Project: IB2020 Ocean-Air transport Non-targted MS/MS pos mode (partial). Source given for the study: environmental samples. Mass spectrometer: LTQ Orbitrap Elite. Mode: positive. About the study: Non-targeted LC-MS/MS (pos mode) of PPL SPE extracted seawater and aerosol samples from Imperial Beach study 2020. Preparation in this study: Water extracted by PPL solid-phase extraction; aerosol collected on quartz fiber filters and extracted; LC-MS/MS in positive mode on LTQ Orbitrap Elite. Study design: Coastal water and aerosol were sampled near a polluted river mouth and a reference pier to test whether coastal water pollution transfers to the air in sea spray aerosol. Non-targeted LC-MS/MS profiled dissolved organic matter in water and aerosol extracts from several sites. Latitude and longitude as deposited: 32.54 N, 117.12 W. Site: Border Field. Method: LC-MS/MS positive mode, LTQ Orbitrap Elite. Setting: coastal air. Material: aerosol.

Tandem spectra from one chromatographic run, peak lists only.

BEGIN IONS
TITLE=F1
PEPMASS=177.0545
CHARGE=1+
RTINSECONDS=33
91.0552 4
121.1009 6
149.0221 4
149.0589 12
149.0958 7
159.0806 10
170.0574 4
175.0523 3
177.0542 100
END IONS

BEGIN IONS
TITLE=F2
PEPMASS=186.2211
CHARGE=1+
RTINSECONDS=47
63.0329 1
101.0326 1
121.8718 1
144.9969 4
156.0555 2
162.9629 11
163.1112 1
175.8140 1
183.9229 1
186.2207 100
END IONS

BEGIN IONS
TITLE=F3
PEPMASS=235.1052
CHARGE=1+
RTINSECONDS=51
111.0531 14
131.9738 2
151.0384 40
164.0812 2
175.0744 2
175.1111 2
189.0899 3
217.0854 2
217.1219 2
235.1057 100
END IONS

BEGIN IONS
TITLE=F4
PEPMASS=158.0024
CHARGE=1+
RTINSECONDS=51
97.0069 18
98.0957 1
106.9913 20
120.0227 2
125.0018 100
130.0074 4
143.0120 2
148.0177 6
152.9966 2
158.0021 9
END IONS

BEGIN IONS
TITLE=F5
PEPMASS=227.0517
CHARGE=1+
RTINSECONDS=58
89.9874 1
100.1114 70
117.1381 3
131.1313 1
152.0216 1
185.0254 1
199.0751 2
199.1105 2
209.1639 48
227.0517 100
END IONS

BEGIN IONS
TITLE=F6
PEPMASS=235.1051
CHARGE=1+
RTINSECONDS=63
111.0530 16
151.0382 42
175.1115 2
189.0902 2
207.0527 2
207.1006 2
217.0846 2
217.1212 2
217.1579 2
235.1057 100
END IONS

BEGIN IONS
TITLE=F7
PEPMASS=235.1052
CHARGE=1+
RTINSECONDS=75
111.0530 18
137.0967 1
151.0384 46
175.0748 1
175.1115 2
189.1262 1
193.1216 1
217.1220 1
217.1580 1
235.1057 100
END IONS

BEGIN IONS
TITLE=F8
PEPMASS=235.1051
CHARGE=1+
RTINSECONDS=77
111.0530 14
151.0383 46
159.1166 1
175.0756 1
175.1112 1
217.0848 1
217.0997 1
217.1220 2
217.1582 1
235.1058 100
END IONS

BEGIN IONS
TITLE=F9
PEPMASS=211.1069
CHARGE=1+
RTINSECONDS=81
151.0379 4
151.0744 6
151.1101 4
165.0536 4
165.0895 5
193.0484 4
193.0838 6
193.0979 4
193.1212 5
211.1084 100
END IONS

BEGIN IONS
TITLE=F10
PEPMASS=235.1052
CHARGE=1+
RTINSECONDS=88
111.0529 17
151.0383 45
161.0592 1
161.0963 1
175.1103 2
179.1060 2
189.0900 2
189.1267 2
217.1215 2
235.1056 100
END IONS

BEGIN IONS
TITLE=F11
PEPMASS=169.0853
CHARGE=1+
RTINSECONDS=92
95.0854 6
109.0643 13
111.0440 6
123.0799 18
127.0747 13
141.0538 11
141.0905 9
151.0750 24
151.0868 5
169.0856 100
END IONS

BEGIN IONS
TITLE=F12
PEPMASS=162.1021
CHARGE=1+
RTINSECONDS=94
89.0384 1
118.0413 1
134.0597 3
134.0688 1
138.9854 4
142.0408 1
150.0453 2
154.0409 1
156.0563 2
162.1015 100
END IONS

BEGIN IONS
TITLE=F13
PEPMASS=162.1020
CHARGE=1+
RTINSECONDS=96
90.0462 1
106.0285 1
114.0461 1
134.0599 3
134.0689 1
138.9853 2
142.0411 1
150.0453 2
156.0561 2
162.1017 100
END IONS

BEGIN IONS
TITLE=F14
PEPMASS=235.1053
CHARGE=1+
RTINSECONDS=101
111.0531 17
136.0755 1
151.0384 45
175.1118 2
175.1487 1
189.0906 1
189.1264 1
217.1218 2
217.1587 2
235.1060 100
END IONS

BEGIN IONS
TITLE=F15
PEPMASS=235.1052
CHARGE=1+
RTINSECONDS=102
111.0530 17
151.0383 46
189.0547 1
189.0912 2
189.1266 1
193.0855 1
193.1230 2
217.1220 2
217.1592 2
235.1059 100
END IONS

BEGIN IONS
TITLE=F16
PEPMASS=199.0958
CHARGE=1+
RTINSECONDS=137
99.0434 50
135.0799 19
139.0385 7
139.0748 20
153.0910 10
163.0747 34
169.1333 6
181.0495 8
181.0852 33
199.0977 100
END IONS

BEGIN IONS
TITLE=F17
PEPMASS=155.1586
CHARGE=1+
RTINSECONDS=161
91.0538 16
92.0600 28
93.0662 1
121.0976 74
155.1586 100
END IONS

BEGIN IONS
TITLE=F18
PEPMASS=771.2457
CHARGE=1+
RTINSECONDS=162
370.0917 41
397.0632 11
398.0863 100
455.1076 77
514.1429 12
542.1376 19
553.1571 15
581.1492 30
599.1599 48
771.2491 11
END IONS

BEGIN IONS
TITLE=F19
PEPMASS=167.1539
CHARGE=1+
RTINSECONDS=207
107.0849 1
121.0645 1
121.1007 1
125.0591 1
139.0751 1
149.0595 1
149.0956 1
167.1536 100
END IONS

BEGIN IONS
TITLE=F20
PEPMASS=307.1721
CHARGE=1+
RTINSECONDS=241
85.0835 1
105.0330 1
153.1098 2
185.1359 100
186.1392 7
275.1461 1
307.1724 79
END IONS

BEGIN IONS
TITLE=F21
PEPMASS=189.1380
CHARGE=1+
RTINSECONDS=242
147.0801 1
161.0591 1
161.0947 1
189.1377 100
END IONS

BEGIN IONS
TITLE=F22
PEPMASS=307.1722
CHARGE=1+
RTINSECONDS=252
85.0835 1
105.0331 1
153.1098 1
185.1359 100
186.1392 8
275.1462 1
307.1723 80
END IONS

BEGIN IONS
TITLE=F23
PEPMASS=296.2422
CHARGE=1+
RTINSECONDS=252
76.9086 32
102.8680 28
167.0692 27
196.1819 27
234.1538 68
264.1212 31
273.0410 100
278.1386 66
278.2079 29
291.0515 60
END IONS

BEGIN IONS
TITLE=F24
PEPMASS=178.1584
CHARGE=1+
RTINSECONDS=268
119.0850 1
178.1582 100
END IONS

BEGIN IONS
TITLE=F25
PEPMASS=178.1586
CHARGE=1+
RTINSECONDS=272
119.0851 1
146.0594 2
178.1582 100
END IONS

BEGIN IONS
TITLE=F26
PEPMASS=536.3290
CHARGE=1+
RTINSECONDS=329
80.9140 1
90.9520 1
102.0454 1
181.1807 1
183.8627 1
184.0717 1
349.2082 25
349.9669 1
363.2227 14
536.3284 100
END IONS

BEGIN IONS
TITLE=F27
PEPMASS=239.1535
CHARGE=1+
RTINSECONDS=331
179.1054 1
193.1199 1
197.0948 1
211.0747 2
211.1109 1
211.1618 1
221.0594 4
221.1155 2
221.1526 1
239.1538 100
END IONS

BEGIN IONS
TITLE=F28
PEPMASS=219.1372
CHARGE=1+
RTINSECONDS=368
159.0799 7
159.1162 16
161.0955 11
173.1319 8
177.0900 8
177.1264 7
191.1055 7
201.0900 9
201.1264 13
219.1350 100
END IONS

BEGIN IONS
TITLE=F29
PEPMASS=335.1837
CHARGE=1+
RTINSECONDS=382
125.0592 7
181.0844 2
203.1060 3
215.1061 5
225.1624 2
247.1137 5
271.1682 100
289.1789 17
317.1728 6
335.1810 82
END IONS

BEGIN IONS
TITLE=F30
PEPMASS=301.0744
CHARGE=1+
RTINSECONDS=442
240.2311 7
241.0858 4
241.1198 4
255.1372 4
255.1735 13
273.1487 4
283.0740 100
283.1319 5
283.1664 10
301.0772 68
END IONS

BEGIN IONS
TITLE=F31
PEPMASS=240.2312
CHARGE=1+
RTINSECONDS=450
183.1732 1
240.2313 100
END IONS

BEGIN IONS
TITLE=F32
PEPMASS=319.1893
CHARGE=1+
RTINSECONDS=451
95.0851 4
193.1212 3
227.1785 18
255.1734 19
259.0758 5
259.1682 3
273.1839 78
291.1004 10
301.1792 9
319.1867 100
END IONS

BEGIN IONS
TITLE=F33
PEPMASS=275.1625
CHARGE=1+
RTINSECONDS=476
197.1347 1
203.1057 1
215.1059 2
229.1576 1
229.1946 1
233.1161 1
257.1152 1
257.1531 2
257.1893 2
275.1611 100
END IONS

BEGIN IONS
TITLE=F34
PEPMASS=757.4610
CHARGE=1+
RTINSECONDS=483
112.9541 4
145.1038 4
179.9626 4
390.6884 4
661.4139 8
679.4288 27
697.4388 78
739.4524 24
744.5708 5
757.4619 100
END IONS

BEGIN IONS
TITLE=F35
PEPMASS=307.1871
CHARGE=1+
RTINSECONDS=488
59.0493 1
185.1359 2
243.1726 1
247.1685 1
261.1826 1
271.1683 1
279.1000 1
289.1805 2
289.2140 1
307.1873 100
END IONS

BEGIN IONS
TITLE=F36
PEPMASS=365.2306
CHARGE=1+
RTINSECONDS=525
59.0495 23
123.1162 13
125.0592 10
149.1316 12
167.0695 45
167.1420 10
181.0850 15
199.0957 100
227.0902 12
365.2268 80
END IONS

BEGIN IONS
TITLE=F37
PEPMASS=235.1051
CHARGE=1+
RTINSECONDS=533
111.0531 18
151.0385 49
152.0418 2
235.1053 100
END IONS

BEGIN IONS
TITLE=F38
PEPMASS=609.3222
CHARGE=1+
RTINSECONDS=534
189.1113 4
195.0983 17
211.0931 26
227.1267 12
399.2359 7
421.2177 74
422.2209 15
437.2122 40
438.2158 9
609.3211 100
END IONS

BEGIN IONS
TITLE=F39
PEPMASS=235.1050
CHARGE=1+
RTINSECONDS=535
111.0531 18
151.0384 47
152.0416 2
235.1052 100
END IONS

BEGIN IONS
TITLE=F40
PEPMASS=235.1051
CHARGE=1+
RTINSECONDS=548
111.0531 17
151.0384 45
159.1162 1
161.1320 1
175.1478 1
189.1635 1
199.1475 1
217.1578 2
217.1941 1
235.1054 100
END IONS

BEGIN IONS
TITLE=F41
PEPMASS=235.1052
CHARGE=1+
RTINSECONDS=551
111.0530 16
135.1160 1
147.1162 1
151.0384 43
159.1160 1
175.1480 1
189.1629 1
217.1575 2
217.1942 5
235.1054 100
END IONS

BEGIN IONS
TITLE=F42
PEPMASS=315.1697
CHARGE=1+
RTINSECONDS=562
114.9607 3
153.1016 3
154.1079 33
170.0849 64
181.0860 2
186.1643 3
187.1109 3
283.1140 2
297.3334 4
315.1690 100
END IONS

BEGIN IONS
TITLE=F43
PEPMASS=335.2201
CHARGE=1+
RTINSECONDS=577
109.1005 7
123.0798 8
123.1161 7
137.0954 7
165.0903 27
183.1008 66
193.0848 17
317.2085 7
317.2440 10
335.2161 100
END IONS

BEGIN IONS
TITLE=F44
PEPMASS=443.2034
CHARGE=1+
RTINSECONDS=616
142.9379 4
323.2542 1
363.2469 1
443.2034 100
END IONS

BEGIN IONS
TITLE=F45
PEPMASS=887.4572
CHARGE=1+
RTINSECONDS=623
170.9426 4
333.9556 4
371.1619 15
383.2017 33
413.2858 4
443.3005 6
455.2213 21
527.2449 23
529.2587 18
887.4518 100
END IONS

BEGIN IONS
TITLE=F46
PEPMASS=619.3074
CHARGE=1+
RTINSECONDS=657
499.3577 4
500.3629 1
539.3537 1
619.3073 100
END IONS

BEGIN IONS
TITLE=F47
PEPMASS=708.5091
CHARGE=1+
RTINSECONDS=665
154.1209 1
439.2029 8
495.2634 90
551.3256 100
607.3879 34
663.4458 5
END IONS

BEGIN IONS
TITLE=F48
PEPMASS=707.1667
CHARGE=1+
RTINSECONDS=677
127.0731 3
197.0771 5
211.0934 4
294.3317 2
383.9047 2
423.1959 9
446.8658 2
519.3588 8
533.3773 9
707.1667 100
END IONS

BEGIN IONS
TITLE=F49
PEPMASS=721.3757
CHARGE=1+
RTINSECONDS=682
51.9237 1
127.1559 1
211.0936 3
350.0141 2
385.1725 1
397.2730 10
437.2083 2
533.3789 6
601.4213 4
721.3751 100
END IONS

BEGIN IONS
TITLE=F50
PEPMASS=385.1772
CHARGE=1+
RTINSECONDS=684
385.1770 100
385.2908 12
END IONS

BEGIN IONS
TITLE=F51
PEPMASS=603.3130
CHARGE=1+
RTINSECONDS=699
152.8528 1
483.3635 4
484.3665 1
523.3541 1
603.3128 100
END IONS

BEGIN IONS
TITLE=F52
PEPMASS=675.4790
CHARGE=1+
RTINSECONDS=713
100.8541 6
385.1811 6
419.2351 28
467.3719 6
475.3408 8
481.3864 12
489.3503 21
503.3677 34
517.3887 8
675.4793 100
END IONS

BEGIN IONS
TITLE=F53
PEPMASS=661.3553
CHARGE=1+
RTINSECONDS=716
71.9773 2
95.0015 2
127.1215 2
172.9504 2
405.2236 5
441.7018 2
489.3504 11
527.8477 2
541.4062 4
661.3486 100
END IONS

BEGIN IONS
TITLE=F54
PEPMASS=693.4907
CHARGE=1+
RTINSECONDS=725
57.9552 5
181.0825 8
209.1136 8
241.1408 17
437.2506 53
456.4264 5
475.3373 25
481.3837 9
535.3953 37
693.4861 100
END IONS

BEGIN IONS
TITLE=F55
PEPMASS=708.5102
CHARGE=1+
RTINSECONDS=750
60.0412 6
112.9897 5
123.1638 5
374.0105 6
436.1010 5
439.2031 9
495.2629 100
551.3262 91
589.7145 9
607.3890 37
END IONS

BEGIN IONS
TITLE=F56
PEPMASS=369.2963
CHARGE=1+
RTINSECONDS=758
70.9979 1
109.0998 1
135.1806 1
172.9193 1
227.1327 1
278.6992 1
300.1767 1
324.3262 2
346.8018 1
369.2962 100
END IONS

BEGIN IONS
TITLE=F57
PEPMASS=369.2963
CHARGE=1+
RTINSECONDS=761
69.9715 1
72.0446 1
77.0389 1
146.8317 1
259.2914 1
287.1426 1
299.8981 1
324.3230 2
344.0315 1
369.2959 100
END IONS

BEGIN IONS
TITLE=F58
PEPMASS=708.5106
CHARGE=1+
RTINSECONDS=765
249.9331 6
251.2752 7
316.7200 6
383.7433 6
439.2022 11
463.1008 6
495.2646 100
551.3270 95
607.3878 30
654.9478 8
END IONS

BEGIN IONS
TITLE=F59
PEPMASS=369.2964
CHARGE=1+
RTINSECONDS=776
58.0693 1
194.8189 1
211.9822 1
221.8786 1
324.3240 2
369.2961 100
END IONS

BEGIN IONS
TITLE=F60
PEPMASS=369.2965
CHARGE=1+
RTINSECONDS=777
98.8590 1
109.9296 1
144.9088 1
180.0000 1
197.8328 1
203.8895 1
220.9263 1
311.0673 1
324.3251 1
369.2961 100
END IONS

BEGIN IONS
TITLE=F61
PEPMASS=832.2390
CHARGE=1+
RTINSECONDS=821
91.0569 17
167.0549 42
225.0421 26
239.0940 76
285.0091 24
299.0605 100
344.9746 22
355.0684 98
359.0269 61
373.0794 17
END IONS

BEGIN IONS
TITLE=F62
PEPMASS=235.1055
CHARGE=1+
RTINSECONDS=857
111.0532 18
131.9736 1
151.0385 47
159.1169 1
179.1060 1
199.1479 1
211.9271 3
217.1227 2
226.8931 3
235.1060 100
END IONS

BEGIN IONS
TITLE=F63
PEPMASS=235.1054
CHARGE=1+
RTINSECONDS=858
111.0531 19
151.0385 51
159.1165 1
175.1113 2
211.9273 2
217.0857 2
217.1212 2
217.1593 2
226.8941 1
235.1061 100
END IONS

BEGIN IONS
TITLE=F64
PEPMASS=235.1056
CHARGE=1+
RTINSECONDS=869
111.0531 15
147.1171 1
151.0385 47
159.1170 1
189.1279 1
211.9282 1
217.1235 2
217.1592 2
226.8945 1
235.1060 100
END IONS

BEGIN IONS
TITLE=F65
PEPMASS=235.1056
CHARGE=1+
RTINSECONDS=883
111.0531 17
151.0384 45
175.1109 1
189.1260 1
189.1628 1
193.1214 1
207.0519 1
217.1210 2
217.1581 3
235.1058 100
END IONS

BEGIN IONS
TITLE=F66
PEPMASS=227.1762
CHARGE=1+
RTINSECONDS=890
85.8813 1
100.1115 60
117.1381 1
127.1206 1
142.1722 1
142.9682 1
209.1640 43
216.8886 3
221.9011 1
227.1747 100
END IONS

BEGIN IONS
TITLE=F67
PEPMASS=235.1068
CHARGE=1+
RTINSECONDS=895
111.0532 17
151.0385 50
159.1157 1
189.1262 1
189.1619 1
193.1215 1
217.0854 1
217.1207 2
217.1579 2
235.1060 100
END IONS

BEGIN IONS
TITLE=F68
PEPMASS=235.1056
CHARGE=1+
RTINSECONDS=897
111.0531 16
151.0385 45
159.1168 1
175.1115 1
179.1062 1
189.1270 1
189.1643 1
217.1221 2
217.1578 2
235.1062 100
END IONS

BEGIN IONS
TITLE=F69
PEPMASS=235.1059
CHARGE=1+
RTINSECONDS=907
111.0531 17
151.0386 52
159.1165 1
175.1119 2
175.1478 2
189.1645 2
199.1473 2
217.1229 2
217.1587 3
235.1060 100
END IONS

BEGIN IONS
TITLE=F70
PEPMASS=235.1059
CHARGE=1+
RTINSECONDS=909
111.0532 17
151.0385 44
175.1124 3
179.1071 2
189.1276 2
193.0867 2
217.0865 2
217.1227 2
217.1590 2
235.1059 100
END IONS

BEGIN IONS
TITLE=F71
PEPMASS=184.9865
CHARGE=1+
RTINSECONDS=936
87.1230 32
104.0462 33
109.9922 32
114.9563 34
132.9671 100
149.9881 47
157.0638 44
157.1015 45
161.9695 49
163.8654 32
END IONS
